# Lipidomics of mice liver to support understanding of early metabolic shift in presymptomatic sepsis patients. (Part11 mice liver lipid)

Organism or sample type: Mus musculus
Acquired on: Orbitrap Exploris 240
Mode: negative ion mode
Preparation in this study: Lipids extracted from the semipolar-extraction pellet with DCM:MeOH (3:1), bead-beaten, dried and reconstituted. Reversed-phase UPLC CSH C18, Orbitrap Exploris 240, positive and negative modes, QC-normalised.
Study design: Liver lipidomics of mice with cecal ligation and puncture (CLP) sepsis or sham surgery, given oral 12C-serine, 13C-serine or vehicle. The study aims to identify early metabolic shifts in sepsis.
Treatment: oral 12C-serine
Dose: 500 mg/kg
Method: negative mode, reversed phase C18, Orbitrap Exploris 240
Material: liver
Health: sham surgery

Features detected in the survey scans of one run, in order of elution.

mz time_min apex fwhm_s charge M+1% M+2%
492.362 10.49 1.5e5 12 - - -
1028.462 10.49 9.9e4 17 - - -
908.468 10.49 9.9e4 8 1 72 -
956.455 10.49 9.3e4 16 - - -
265.148 10.49 8.8e4 15 - - -
581.526 10.49 7.6e4 14 - - -
1044.434 10.49 6.5e4 17 - - -
1126.463 10.49 6.3e4 17 - - -
970.438 10.50 1.4e5 17 - - -
1087.424 10.50 1.3e5 6 - - -
1016.492 10.50 8.8e4 11 - - -
1078.463 10.50 8.6e4 15 - - -
1016.426 10.50 5.8e4 16 - - -
305.216 10.50 5.7e4 11 - - -
1155.409 10.50 5.7e4 6 - - -
918.487 10.51 2.2e5 16 - - -
1010.477 10.51 1.2e5 16 - - -
309.174 10.51 6.5e4 13 - - -
802.560 10.51 4.8e4 18 - - -
892.484 10.53 1.7e5 17 1 59 48
980.456 10.53 1.7e5 16 - - -
948.456 10.53 1.3e5 16 - - -
1023.451 10.53 9.4e4 10 1 44 -
1084.416 10.53 8.1e4 18 1 52 67
1064.490 10.53 7.9e4 5 - - -
987.482 10.53 6.7e4 16 - - -
1039.430 10.53 6.4e4 6 1 64 -
1224.399 10.53 6.1e4 9 - - -
1002.458 10.53 5.9e4 10 - - -
934.469 10.53 5.4e4 17 - - -
888.470 10.54 1.1e5 15 1 50 -
1049.452 10.54 9.6e4 17 - - -
1058.476 10.54 8.1e4 18 - - -
968.504 10.54 7.7e4 14 - - -
1096.448 10.54 6.4e4 16 - - -
1079.467 10.54 5.4e4 10 1 82 -
362.934 10.54 5.1e4 13 - - -
293.178 10.54 5.0e4 16 - - -
970.501 10.55 2.4e5 17 - - -
1100.460 10.55 1.4e5 18 1 79 -
960.473 10.55 7.8e4 16 1 79 -
543.224 10.55 7.2e4 9 - - -
795.564 10.55 7.1e4 12 - - -
1090.434 10.55 6.2e4 18 - - -
862.548 10.55 5.2e4 9 - - -
1152.401 10.55 5.0e4 7 - - -
306.937 10.56 1.4e5 10 - - -
1022.448 10.56 1.1e5 11 - - -
1038.425 10.56 8.7e4 18 - - -
990.500 10.56 8.5e4 10 - - -
347.020 10.56 6.9e4 7 - - -
211.949 10.56 6.1e4 11 - - -
300.013 10.56 5.5e4 9 - - -
502.137 10.57 2.1e5 12 1 25 -
308.908 10.57 1.0e5 53 - - -
1116.433 10.57 7.1e4 19 - - -
872.492 10.57 5.2e4 8 - - -
1118.436 10.57 4.8e4 5 - - -
263.889 10.58 9.8e4 49 - - -
223.839 10.58 6.0e4 108 - - -
310.905 10.58 5.9e4 12 - - -
495.244 10.58 5.8e4 7 - - -
1230.418 10.58 5.4e4 12 - - -
922.512 10.59 1.5e5 10 1 53 -
652.513 10.59 7.7e4 6 1 32 -
348.984 10.59 6.1e4 12 - - -
991.504 10.60 5.6e4 8 - - -
259.816 10.61 5.8e4 97 - - -
227.796 10.61 4.8e4 12 - - -
255.822 10.62 1.4e5 157 - - -
584.526 10.65 1.2e5 12 1 43 -
574.497 10.66 6.4e4 11 1 37 33
217.866 10.67 2.1e5 9 - - -
231.917 10.67 1.2e5 11 - - -
228.846 10.67 8.5e4 18 - - -
352.853 10.67 6.5e4 9 - - -
367.907 10.67 6.0e4 4 - - -
361.889 10.67 5.7e4 4 - - -
868.606 10.75 1.2e5 15 1 51 -
804.570 10.76 5.3e4 21 - - -
764.581 10.82 1.2e5 12 1 52 -
774.502 10.82 7.6e4 9 - - -
779.341 10.83 1.2e5 12 - - -
776.340 10.84 2.4e5 11 1 51 -
786.369 10.84 1.3e5 11 - - -
780.336 10.84 1.0e5 11 1 36 -
203.087 10.84 7.0e4 17 - - -
799.347 10.84 5.6e4 10 - - -
342.051 10.84 4.9e4 101 - - -
1480.889 10.84 4.9e4 11 1 72 47
773.499 10.86 1.9e5 9 - - -
535.289 10.86 6.3e4 19 - - -
225.002 10.86 5.4e4 15 - - -
909.573 10.86 4.8e4 10 - - -
880.606 10.87 2.6e5 11 1 52 -
986.564 10.87 2.5e5 13 - - -
941.488 10.87 1.8e5 11 1 31 -
705.512 10.87 1.8e5 9 1 47 -
800.497 10.87 1.5e5 12 - - -
271.007 10.87 1.3e5 46 - - -
